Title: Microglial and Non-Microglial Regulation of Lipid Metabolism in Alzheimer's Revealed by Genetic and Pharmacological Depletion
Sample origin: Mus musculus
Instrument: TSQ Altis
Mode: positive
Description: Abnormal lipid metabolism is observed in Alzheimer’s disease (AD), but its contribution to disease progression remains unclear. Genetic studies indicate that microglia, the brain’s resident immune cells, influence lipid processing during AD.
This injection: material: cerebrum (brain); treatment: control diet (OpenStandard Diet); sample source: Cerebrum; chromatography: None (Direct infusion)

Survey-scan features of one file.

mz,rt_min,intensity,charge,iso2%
776.3,0.02,3.2e5,-,-
553.5,0.06,4.9e4,-,-
566.5,0.09,1.4e5,-,-
560.0,0.09,9.1e4,-,-
643.8,0.09,3.2e4,-,-
664.2,0.10,7.1e4,-,-
481.9,0.11,9.9e4,-,-
664.7,0.11,7.4e4,-,-
844.1,0.11,7.2e4,-,-
526.5,0.11,6.8e4,-,-
577.2,0.12,1.0e6,-,-
561.1,0.12,3.3e5,-,-
554.4,0.12,4.9e4,-,-
564.7,0.14,1.2e5,-,-
592.5,0.14,1.0e5,-,-
594.8,0.14,1.0e5,-,-
644.7,0.14,4.7e4,-,-
713.9,0.14,3.6e4,-,-
684.9,0.15,7.2e4,-,-
487.4,0.15,6.3e4,-,-
768.0,0.15,5.4e4,-,-
777.1,0.15,4.9e4,-,-
634.7,0.16,1.9e5,-,-
769.4,0.16,4.2e4,-,-
509.4,0.17,1.3e5,-,-
725.1,0.17,5.6e4,-,-
722.2,0.19,7.2e4,-,-
742.7,0.19,4.1e4,-,-
768.7,0.19,3.4e4,-,-
741.7,0.19,3.3e4,-,-
655.9,0.20,2.4e5,-,-
635.6,0.20,9.4e4,-,-
694.9,0.20,6.9e4,-,-
645.2,0.20,6.6e4,-,-
670.7,0.21,1.3e5,-,-
846.7,0.21,3.4e4,-,-
563.6,0.22,2.4e5,-,-
499.0,0.22,1.5e5,-,-
768.3,0.22,5.9e4,-,-
688.7,0.22,5.2e4,-,-
749.6,0.25,3.4e4,-,-
712.7,0.25,3.3e4,-,-
